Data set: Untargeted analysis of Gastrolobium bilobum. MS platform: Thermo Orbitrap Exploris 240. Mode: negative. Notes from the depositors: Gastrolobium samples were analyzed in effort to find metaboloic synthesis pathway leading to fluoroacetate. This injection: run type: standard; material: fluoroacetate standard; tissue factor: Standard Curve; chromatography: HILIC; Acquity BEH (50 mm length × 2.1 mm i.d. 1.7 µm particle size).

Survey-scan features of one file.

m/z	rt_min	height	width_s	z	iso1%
121.029	0.36	4.7e4	1	-	-
233.903	0.36	4.1e4	1	-	-
331.151	0.36	2.7e4	1	-	-
349.916	0.36	2.5e4	1	-	-
316.909	0.36	1.4e5	15	1	17
264.945	0.36	6.4e4	1	-	-
390.157	0.36	3.6e4	2	-	-
255.883	0.36	2.8e4	1	-	-
362.045	0.36	2.8e4	1	-	-
249.153	0.37	1.5e5	1	-	-
159.887	0.37	7.6e4	4	-	-
510.112	0.37	6.3e4	2	-	-
202.965	0.37	4.9e4	1	-	-
249.849	0.37	4.8e4	4	-	-
224.871	0.37	4.2e4	4	-	-
203.074	0.37	4.2e4	1	-	-
437.970	0.37	3.8e4	2	-	-
161.046	0.37	3.8e4	8	-	-
250.892	0.37	1.5e5	4	-	-
266.912	0.37	8.8e4	4	-	-
247.917	0.37	8.5e4	5	-	-
195.855	0.37	7.7e4	4	-	-
309.860	0.37	7.1e4	2	-	-
148.970	0.37	5.6e4	5	-	-
336.879	0.37	5.3e4	2	-	-
263.918	0.37	5.1e4	2	-	-
546.183	0.37	4.4e4	2	-	-
158.939	0.37	3.5e4	1	-	-
185.963	0.37	2.9e4	1	-	-
288.914	0.37	2.9e4	2	-	-
417.873	0.37	2.4e4	1	-	-
162.914	0.37	2.4e5	4	1	16
389.063	0.37	1.9e5	4	-	-
425.135	0.37	8.5e4	2	-	-
224.827	0.37	8.0e4	4	-	-
163.912	0.37	7.2e4	2	-	-
63.993	0.37	6.9e4	3	-	-
284.838	0.37	6.3e4	2	-	-
222.874	0.37	5.6e4	1	-	-
262.908	0.37	5.5e4	6	-	-
249.892	0.37	5.3e4	1	-	-
350.890	0.37	5.2e4	2	-	-
401.899	0.37	5.0e4	2	-	-
218.876	0.37	2.9e4	9	-	-
240.902	0.38	1.9e5	4	-	-
282.902	0.38	1.9e5	4	-	-
204.932	0.38	1.7e5	4	-	-
247.892	0.38	1.2e5	4	-	-
159.919	0.38	1.0e5	4	-	-
244.897	0.38	7.8e4	2	-	-
474.041	0.38	6.3e4	3	-	-
119.908	0.38	4.2e4	5	-	-
631.161	0.38	3.7e4	1	-	-
405.037	0.38	3.6e4	4	-	-
268.015	0.38	3.5e4	4	-	-
263.890	0.38	3.3e4	4	-	-
299.866	0.38	3.1e4	4	-	-
162.940	0.38	2.1e5	5	-	-
352.992	0.38	9.9e4	2	-	-
132.900	0.38	7.7e4	11	-	-
321.167	0.38	6.2e4	1	-	-
220.927	0.38	6.0e4	4	-	-
227.057	0.38	5.4e4	9	-	-
209.949	0.38	5.3e4	2	-	-
359.026	0.38	4.7e4	4	-	-
239.904	0.38	3.8e4	4	-	-
368.966	0.38	3.5e4	4	-	-
251.846	0.38	3.2e4	4	-	-
226.870	0.38	2.8e4	2	-	-
367.880	0.38	2.7e4	1	-	-
197.852	0.38	1.1e5	5	-	-
198.851	0.38	9.6e4	4	-	-
258.171	0.38	5.5e4	1	-	-
385.848	0.38	4.7e4	2	-	-
173.046	0.38	4.3e4	4	-	-
356.172	0.38	4.1e4	6	-	-
219.846	0.38	3.5e4	4	-	-
311.857	0.38	3.4e4	1	-	-
132.992	0.38	3.1e4	2	-	-
180.888	0.38	2.6e4	3	-	-
57.976	0.38	2.6e4	2	-	-
165.894	0.38	2.4e4	2	-	-
226.909	0.38	5.2e4	5	-	-
387.021	0.38	4.1e4	5	-	-
188.904	0.38	3.2e4	2	-	-
134.035	0.38	2.4e4	1	-	-
316.921	0.39	1.9e5	3	-	-
315.834	0.39	3.1e4	2	-	-
192.841	0.39	2.8e4	5	-	-
299.930	0.39	2.8e4	1	-	-
187.861	0.39	9.5e4	5	-	-
595.089	0.39	2.9e4	1	-	-
134.047	0.39	2.3e4	1	-	-
222.830	0.39	7.5e4	4	-	-
333.899	0.39	6.0e4	4	-	-
323.132	0.39	4.9e4	1	-	-
297.869	0.39	3.6e4	2	-	-
306.142	0.39	4.2e4	1	-	-
349.916	0.39	3.8e4	3	-	-
362.045	0.39	3.0e4	4	-	-
195.811	0.40	1.2e5	4	-	-
96.020	0.40	3.6e4	1	-	-
147.963	0.40	3.5e4	4	-	-
259.816	0.40	1.2e5	4	-	-
199.805	0.40	7.0e4	6	-	-
224.909	0.40	6.3e4	4	-	-
62.985	0.40	3.8e4	4	-	-
379.866	0.40	2.9e4	4	-	-
236.831	0.40	2.3e4	3	-	-
194.856	0.40	2.7e5	4	-	-
201.077	0.40	9.3e4	2	-	-
219.919	0.40	4.2e4	4	-	-
258.819	0.40	3.6e4	3	-	-
225.978	0.40	3.2e4	4	-	-
247.899	0.40	2.4e4	1	-	-
118.927	0.40	2.4e4	2	-	-
196.853	0.40	2.6e5	4	-	-
215.093	0.40	6.0e4	1	-	-
245.903	0.40	4.1e4	4	-	-
290.070	0.40	3.4e4	3	-	-
245.887	0.40	2.9e4	3	-	-
250.920	0.40	7.9e4	4	-	-
363.046	0.40	6.2e4	1	-	-
294.042	0.40	5.4e4	1	-	-
261.892	0.40	3.9e4	4	-	-
484.094	0.40	3.4e4	1	-	-
100.926	0.40	3.3e4	12	-	-
448.024	0.40	3.0e4	1	-	-
119.924	0.40	2.6e4	2	-	-
246.893	0.40	2.6e4	2	-	-
261.078	0.40	2.5e4	1	-	-
435.188	0.41	2.0e5	1	-	-
135.895	0.41	1.9e5	15	-	-
197.808	0.41	1.5e5	5	-	-
246.927	0.41	1.4e5	4	-	-
314.139	0.41	8.4e4	1	-	-
282.841	0.41	8.3e4	4	-	-
256.086	0.41	7.9e4	1	-	-
163.897	0.41	7.2e4	1	-	-
520.166	0.41	5.2e4	1	-	-
207.070	0.41	5.0e4	1	-	-
151.874	0.41	2.9e4	2	-	-
165.895	0.41	2.8e4	2	-	-
160.936	0.41	2.5e4	2	-	-
225.870	0.41	1.0e5	4	-	-
293.016	0.41	6.2e4	1	-	-
157.863	0.41	4.4e4	6	-	-
311.857	0.41	3.0e4	1	-	-
121.039	0.41	2.9e4	1	-	-
216.877	0.41	9.5e4	4	-	-
177.908	0.41	5.8e4	2	-	-
160.038	0.41	4.2e4	6	-	-
265.972	0.41	4.1e4	6	-	-
130.992	0.41	4.0e4	3	-	-
202.929	0.41	1.0e5	4	-	-
199.850	0.41	8.1e4	4	-	-
234.820	0.41	6.9e4	4	-	-
145.051	0.41	5.4e4	3	-	-
250.927	0.41	4.8e4	4	-	-
138.890	0.41	3.6e4	3	-	-
274.847	0.41	3.3e4	1	-	-
186.906	0.42	4.7e4	4	-	-
231.885	0.42	3.8e4	4	-	-
147.963	0.42	2.6e4	1	-	-
155.866	0.42	2.4e5	5	-	-
137.892	0.42	6.1e4	14	-	-
154.869	0.42	4.3e4	5	-	-
79.018	0.42	4.0e4	7	-	-
169.021	0.42	3.5e4	4	-	-
118.927	0.42	2.5e4	1	-	-
147.019	0.42	2.8e4	3	-	-
201.848	0.42	2.7e4	2	-	-
444.004	0.42	2.6e4	2	-	-
156.866	0.42	3.0e4	5	-	-
279.064	0.42	3.0e4	4	-	-
179.924	0.42	2.9e4	2	-	-
371.861	0.42	2.6e4	1	-	-
277.067	0.43	9.9e4	5	-	-
332.895	0.43	6.4e4	4	-	-
238.893	0.43	5.5e4	3	-	-
286.884	0.43	4.2e4	10	-	-
294.831	0.43	2.8e4	3	-	-
334.892	0.43	2.5e4	1	-	-
175.942	0.43	2.5e4	1	-	-
328.850	0.43	5.4e4	1	-	-
175.981	0.43	6.2e4	4	-	-
289.902	0.43	4.3e4	4	-	-
150.890	0.43	4.1e4	8	-	-
219.872	0.43	3.5e4	3	-	-
186.934	0.44	3.0e4	5	-	-
206.922	0.44	2.9e4	6	-	-
204.069	0.44	2.4e4	1	-	-
192.929	0.44	3.5e4	1	-	-
156.018	0.44	3.4e4	1	-	-
204.925	0.44	6.8e4	5	-	-
114.934	0.44	4.3e4	4	-	-
234.034	0.44	2.8e4	3	-	-
270.171	0.45	3.4e4	2	-	-
217.854	0.45	2.5e4	1	-	-
135.043	0.45	3.7e4	1	-	-
360.002	0.45	2.9e4	5	-	-
173.046	0.46	2.9e4	4	-	-
97.965	0.46	2.7e4	7	-	-
174.002	0.46	2.9e4	3	-	-
160.936	0.47	5.2e4	6	-	-
227.061	0.47	3.1e4	3	-	-
223.908	0.47	3.3e4	4	-	-
172.830	0.47	2.4e4	9	-	-
449.150	0.48	1.2e5	2	-	-
216.854	0.48	9.9e4	14	-	-
284.841	0.48	2.4e4	3	-	-
216.088	0.48	3.2e4	4	-	-
188.950	0.48	1.2e5	2	-	-
450.153	0.48	2.5e4	2	-	-
121.039	0.49	3.4e4	1	-	-
229.952	0.49	2.6e4	3	-	-
316.891	0.49	2.5e4	4	-	-
102.932	0.49	1.6e5	41	-	-
447.134	0.49	4.9e4	3	-	-
144.916	0.49	3.7e4	1	-	-
227.054	0.50	3.5e4	3	-	-
316.739	0.50	2.8e4	6	-	-
98.939	0.50	2.5e5	9	-	-
80.002	0.50	4.3e4	2	-	-
280.898	0.50	3.0e4	24	-	-
88.004	0.51	4.1e4	3	-	-
315.893	0.51	3.2e4	3	-	-
122.023	0.51	3.1e4	1	-	-
306.880	0.51	3.1e4	1	-	-
118.016	0.51	3.0e4	4	-	-
68.996	0.51	7.2e4	3	-	-
217.854	0.51	3.2e4	5	-	-
250.048	0.51	2.8e4	9	-	-
236.830	0.51	2.6e4	2	-	-
284.841	0.51	3.5e4	4	-	-
170.833	0.51	4.6e4	5	-	-
92.928	0.52	6.1e4	7	-	-
177.913	0.52	2.6e4	3	-	-
115.004	0.52	2.4e4	3	-	-
134.035	0.52	2.6e4	5	-	-
135.042	0.52	3.6e4	4	-	-
216.881	0.52	3.0e4	2	-	-
468.167	0.52	2.5e4	6	-	-
134.047	0.53	3.1e4	7	-	-
213.911	0.53	2.4e4	5	-	-
238.932	0.53	3.4e4	6	-	-
312.836	0.53	1.6e5	21	-	-
218.969	0.53	5.0e4	5	-	-
202.882	0.53	4.1e4	14	-	-
294.831	0.53	3.2e4	5	-	-
184.916	0.54	3.1e4	14	-	-
399.844	0.54	2.4e4	1	-	-
187.098	0.54	2.6e4	1	-	-
348.907	0.55	6.1e4	17	-	-
161.046	0.55	3.3e4	5	-	-
82.029	0.55	2.5e4	3	-	-
133.992	0.55	1.3e5	5	-	-
287.860	0.55	3.1e4	1	-	-
187.061	0.55	3.1e4	5	-	-
121.039	0.55	2.6e4	2	-	-
150.890	0.56	3.2e4	2	-	-
192.929	0.56	2.9e4	9	-	-
236.830	0.56	2.7e4	4	-	-
186.934	0.56	2.6e4	4	-	-
170.944	0.56	3.1e4	7	-	-
185.947	0.57	2.8e4	3	-	-
201.077	0.57	3.2e4	4	-	-
262.976	0.57	3.3e4	18	-	-
217.119	0.57	2.6e4	8	-	-
94.925	0.58	4.0e4	27	-	-
316.920	0.58	2.4e4	1	-	-
131.035	0.58	5.8e4	2	-	-
230.960	0.58	4.0e4	2	-	-
148.970	0.58	2.9e4	3	-	-
227.053	0.58	2.8e4	2	-	-
313.837	0.59	3.9e4	12	-	-
286.912	0.59	3.4e4	18	-	-
323.909	0.59	2.8e4	3	-	-
174.887	0.59	3.9e4	9	-	-
177.092	0.59	2.7e4	6	-	-
381.174	0.60	3.0e4	3	-	-
265.972	0.60	2.5e4	4	-	-
121.039	0.60	2.4e4	2	-	-
468.167	0.61	2.6e4	19	-	-
112.015	0.61	2.5e4	7	-	-
174.926	0.61	2.5e4	6	-	-
172.831	0.61	2.5e4	16	-	-
146.035	0.62	5.6e4	1	-	-
134.035	0.62	2.7e4	3	-	-
206.922	0.62	3.2e4	5	-	-
317.831	0.62	2.6e4	2	-	-
227.057	0.62	4.4e4	3	-	-
97.965	0.63	3.4e4	2	-	-
236.831	0.63	3.0e4	5	-	-
297.823	0.63	2.7e4	7	-	-
293.176	0.63	7.9e4	34	-	-
449.150	0.63	1.0e5	4	1	31
234.034	0.63	3.7e4	1	-	-
187.061	0.64	6.6e4	2	-	-
230.960	0.64	3.4e4	3	-	-
121.944	0.64	8.1e4	36	-	-
209.085	0.64	2.9e4	2	-	-
316.739	0.64	2.4e4	1	-	-
101.941	0.65	2.7e4	2	-	-
134.035	0.65	2.7e4	7	-	-
173.829	0.65	3.8e4	21	-	-
165.019	0.65	2.6e4	1	-	-
98.939	0.65	2.3e5	13	-	-
96.020	0.65	4.0e4	15	-	-
440.136	0.65	2.9e4	19	-	-
63.993	0.65	2.4e4	6	-	-
135.971	0.66	2.4e4	3	-	-
399.844	0.66	2.4e4	2	-	-
145.051	0.66	4.2e4	6	-	-
227.055	0.67	4.2e4	3	-	-
145.039	0.67	2.8e4	1	-	-
112.999	0.67	2.6e4	5	-	-
181.072	0.67	2.9e4	2	-	-
316.739	0.67	2.8e4	6	-	-
168.836	0.67	2.8e4	4	-	-
186.934	0.68	2.4e4	2	-	-
156.018	0.68	2.5e4	14	-	-
115.004	0.68	2.4e4	6	-	-
192.911	0.68	3.0e4	11	-	-
305.216	0.68	2.8e4	3	-	-
273.883	0.68	2.8e4	8	-	-
316.948	0.69	3.0e4	5	-	-
250.048	0.69	2.4e4	7	-	-
82.028	0.69	3.5e4	4	-	-
294.179	0.69	2.6e4	1	-	-
150.890	0.69	2.4e4	2	-	-
201.997	0.70	2.4e4	2	-	-
68.996	0.70	6.0e4	6	-	-
227.060	0.70	4.0e4	5	-	-
216.088	0.70	2.4e4	3	-	-
238.893	0.70	3.5e4	6	-	-
172.958	0.70	2.8e4	6	-	-
202.929	0.71	2.7e4	4	-	-
289.902	0.71	3.4e4	13	-	-
118.016	0.71	3.3e4	6	-	-
289.890	0.72	4.1e4	2	-	-
157.012	0.73	3.3e4	5	-	-
305.876	0.73	2.9e4	5	-	-
162.914	0.73	2.7e4	10	-	-
305.216	0.73	2.4e4	6	-	-
129.936	0.73	7.1e4	25	-	-
332.883	0.73	3.3e4	4	-	-
367.906	0.73	3.1e4	6	-	-
203.075	0.73	2.7e4	11	-	-
227.907	0.73	2.6e4	1	-	-
297.823	0.73	2.4e4	2	-	-
245.895	0.73	5.3e4	5	-	-
315.834	0.73	2.5e4	2	-	-
329.810	0.73	2.6e4	7	-	-
80.975	0.74	7.5e4	7	-	-
334.892	0.74	3.0e4	8	-	-
335.891	0.74	2.5e4	4	-	-
120.032	0.74	1.6e5	23	-	-
195.855	0.74	2.9e4	7	-	-
177.092	0.74	2.6e4	1	-	-
204.069	0.74	2.4e4	2	-	-
294.831	0.75	2.6e4	4	-	-
155.874	0.75	3.9e4	8	-	-
360.002	0.75	2.6e4	1	-	-
242.176	0.75	3.4e4	8	-	-
165.019	0.75	2.5e4	2	-	-
227.057	0.76	4.4e4	11	-	-
118.927	0.76	2.7e4	8	-	-
255.922	0.76	2.4e4	2	-	-
271.896	0.76	2.4e4	2	-	-
82.972	0.76	4.1e4	3	-	-
144.916	0.76	2.6e4	1	-	-
332.895	0.76	2.6e4	3	-	-
162.914	0.76	2.4e4	4	-	-
79.018	0.77	3.7e4	5	-	-
281.925	0.77	3.0e4	4	-	-
220.899	0.77	2.7e4	7	-	-
184.916	0.77	2.5e4	2	-	-
206.922	0.77	2.9e4	8	-	-
157.012	0.77	2.9e4	2	-	-
356.160	0.77	7.8e4	37	-	-
449.150	0.78	3.2e4	4	-	-
172.958	0.78	2.9e4	1	-	-
291.857	0.79	3.4e4	24	-	-
192.929	0.79	2.9e4	11	-	-
112.015	0.79	2.4e4	4	-	-
173.046	0.79	3.3e4	5	-	-
202.882	0.79	3.2e4	5	-	-
304.086	0.80	3.2e4	9	-	-
305.876	0.80	3.0e4	3	-	-
202.906	0.80	2.3e4	7	-	-
244.849	0.80	2.9e4	4	-	-
134.035	0.81	2.8e4	5	-	-
332.895	0.81	2.6e4	6	-	-
333.900	0.81	2.5e4	4	-	-
196.902	0.81	3.6e4	1	-	-
192.841	0.81	2.8e4	11	-	-
215.782	0.81	2.7e4	3	-	-
349.912	0.82	2.9e4	2	-	-
180.813	0.82	2.5e4	4	-	-
